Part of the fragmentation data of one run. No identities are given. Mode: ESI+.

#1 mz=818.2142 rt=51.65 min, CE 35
weak, up to 4%:
334.865
medium, 4 to 15%:
287.055,409.280,315.734,457.310
strong, 15 to 50%:
271.060,570.162
very strong, over 50%:
519.114

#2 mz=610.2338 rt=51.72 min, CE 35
medium, 4 to 15%:
434.244,232.161,572.747,575.202,267.784,263.754,240.233,274.045,339.050,224.120,299.366
strong, 15 to 50%:
557.187,521.169,334.865,345.152,381.049
very strong, over 50%:
309.134,539.177

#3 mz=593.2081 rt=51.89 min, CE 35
medium, 4 to 15%:
367.231,502.286,381.048,394.657,415.724,546.203,501.311,433.896,317.775,526.540,234.759
strong, 15 to 50%:
385.244,323.207,409.274,334.862
very strong, over 50%:
381.249,341.217,425.276

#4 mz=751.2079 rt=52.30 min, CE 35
weak, up to 4%:
526.216
medium, 4 to 15%:
433.112,272.063,503.154,650.029
strong, 15 to 50%:
271.059,520.115
very strong, over 50%:
519.112

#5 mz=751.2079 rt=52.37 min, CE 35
weak, up to 4%:
475.124
medium, 4 to 15%:
433.113,272.063
strong, 15 to 50%:
751.210,520.117
very strong, over 50%:
519.114,271.060

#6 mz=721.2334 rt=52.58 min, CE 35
weak, up to 4%:
409.268,526.216,425.012
medium, 4 to 15%:
559.183
strong, 15 to 50%:
433.113
very strong, over 50%:
271.060

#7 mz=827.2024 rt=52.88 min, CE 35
weak, up to 4%:
334.868,414.754,786.405
medium, 4 to 15%:
526.193,409.266,291.086,581.577,424.993
very strong, over 50%:
519.114,271.060

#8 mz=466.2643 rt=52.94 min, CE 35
strong, 15 to 50%:
221.903,144.004,334.866,424.268,211.156,424.150,334.933,211.223,254.734,295.127,160.183,408.975,211.187,211.174
very strong, over 50%:
409.280,295.103,318.273,394.661

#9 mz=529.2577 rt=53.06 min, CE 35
strong, 15 to 50%:
289.272,288.962,215.013,299.048,449.764,467.464,265.012,288.914,499.825,298.994,317.295,349.712
very strong, over 50%:
526.196,409.272,334.859

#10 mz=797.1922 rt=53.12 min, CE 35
weak, up to 4%:
409.269,293.246,517.833
medium, 4 to 15%:
650.013,272.064,549.139,526.190,433.110
strong, 15 to 50%:
271.060,520.116
very strong, over 50%:
519.113

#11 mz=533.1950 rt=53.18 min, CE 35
medium, 4 to 15%:
510.599,450.121,483.067,483.132,449.885,177.154,490.431,160.849,429.876,450.004,403.216,151.063,526.065
strong, 15 to 50%:
409.287,502.315,258.140
very strong, over 50%:
403.133,526.221

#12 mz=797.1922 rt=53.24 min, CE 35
medium, 4 to 15%:
271.060,433.114,549.140,651.157
strong, 15 to 50%:
520.118
very strong, over 50%:
519.114

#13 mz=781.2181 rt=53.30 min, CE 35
weak, up to 4%:
533.166,581.586
medium, 4 to 15%:
463.124,650.035,526.221
strong, 15 to 50%:
301.071
very strong, over 50%:
549.125

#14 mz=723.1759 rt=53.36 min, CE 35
weak, up to 4%:
576.029,292.798,714.124
medium, 4 to 15%:
271.061,258.053,409.280,276.264
strong, 15 to 50%:
549.126,526.210,650.022,286.047
very strong, over 50%:
301.071

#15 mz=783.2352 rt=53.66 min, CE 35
strong, 15 to 50%:
403.155,502.282,550.126,519.114,549.125,470.013,328.061,539.197,469.942,229.057,403.079,566.297,335.116,757.210,304.807,403.124
very strong, over 50%:
526.199,650.008

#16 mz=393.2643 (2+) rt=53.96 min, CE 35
medium, 4 to 15%:
314.218,280.162,411.259,140.848,502.264,169.650,581.537,580.608,777.365,391.006,222.562
strong, 15 to 50%:
526.173,293.197,520.331,649.976,337.223
very strong, over 50%:
476.307,432.280

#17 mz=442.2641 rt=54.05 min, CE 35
strong, 15 to 50%:
293.195,406.068,405.972,201.024,163.924,340.043,306.946,127.122,179.864,119.060,263.721,189.015,163.915,189.018,413.825,397.661
very strong, over 50%:
295.103,409.259

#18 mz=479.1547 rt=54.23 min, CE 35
strong, 15 to 50%:
317.320,468.210,468.527,362.384,389.833,392.290,409.677,297.685,468.379,466.437,441.821,266.705,156.143,409.170
very strong, over 50%:
409.269

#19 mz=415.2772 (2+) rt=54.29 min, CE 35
strong, 15 to 50%:
520.335,502.278,315.715,526.153,263.102,484.618,298.659,747.909,327.203,445.195,445.087,211.104,220.101,132.638,461.506
very strong, over 50%:
649.996,476.310,526.206

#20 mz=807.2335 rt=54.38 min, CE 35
weak, up to 4%:
406.852,235.120,392.928,651.438
medium, 4 to 15%:
526.198,409.261,334.851,433.113,419.745,413.886,790.322,480.542,674.162,460.942,674.366,406.897
very strong, over 50%:
519.112,271.059

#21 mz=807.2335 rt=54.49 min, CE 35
weak, up to 4%:
475.124
medium, 4 to 15%:
433.113,559.181
strong, 15 to 50%:
520.117,272.063
very strong, over 50%:
271.060,519.113,807.235

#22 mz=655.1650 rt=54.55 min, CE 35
strong, 15 to 50%:
334.857,370.120,568.815,338.335,482.829,175.165,298.165,647.475,338.309,482.697,376.692,338.881,381.009,226.168,484.337,480.305
very strong, over 50%:
526.202,207.066

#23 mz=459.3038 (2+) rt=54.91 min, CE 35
strong, 15 to 50%:
564.362,502.299,789.305,356.479,520.334,409.263,218.826,378.000,155.362,134.952,163.919,163.911,491.479,795.392,450.058,168.219
very strong, over 50%:
526.209,608.387

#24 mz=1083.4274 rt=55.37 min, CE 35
strong, 15 to 50%:
408.301,670.791,915.528,430.959,502.288,921.079,921.351,529.128,559.299,559.347,552.221,671.001,502.536,613.580
very strong, over 50%:
526.206,315.723,920.845,409.270

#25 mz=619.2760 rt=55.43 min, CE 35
medium, 4 to 15%:
317.075,414.425,600.099,317.021,357.844,369.414,600.225,583.090,407.768
strong, 15 to 50%:
299.140,581.591,334.861,263.106,599.733,412.716
very strong, over 50%:
317.150,273.160,315.135

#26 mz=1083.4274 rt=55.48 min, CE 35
medium, 4 to 15%:
502.269,789.260,373.893,643.843,521.123,363.168,650.306,370.214,373.823,835.394,502.547,370.144,1052.752,690.508
strong, 15 to 50%:
526.186,519.116,409.259
very strong, over 50%:
921.378

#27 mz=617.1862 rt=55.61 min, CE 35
medium, 4 to 15%:
304.755,285.768,525.761,371.802,267.848,568.746,189.176,511.674,526.071
strong, 15 to 50%:
334.845,599.255,486.201,526.284,285.849,371.696,581.456
very strong, over 50%:
526.182,454.198

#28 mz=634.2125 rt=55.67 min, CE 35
strong, 15 to 50%:
578.287,239.781,568.314,482.687,232.768,482.871,334.366,232.754,525.878,306.889,209.764,239.986
very strong, over 50%:
526.192,502.266,315.714,453.139,409.256,334.845

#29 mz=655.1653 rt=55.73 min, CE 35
medium, 4 to 15%:
593.143,334.862,356.442,502.263,552.520,491.410,522.926,490.754,394.459,202.158,282.931,448.977,448.696
strong, 15 to 50%:
581.546,526.204,526.168,409.273
very strong, over 50%:
491.097

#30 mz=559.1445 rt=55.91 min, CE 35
medium, 4 to 15%:
451.775,451.519,258.952
strong, 15 to 50%:
294.796,315.721,315.661,315.709,238.152,327.821,409.260
very strong, over 50%:
526.188,311.093

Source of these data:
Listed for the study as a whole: Petroselinum crispum, blank sample
Instrument: LTQ-FT (Thermo Fisher Scientific)
Sample: cultivar: Paramount; organism: Petroselinum crispum; tissue: shoot; treatment: greenhouse grown
Dataset: LC-MS analysis of parsley
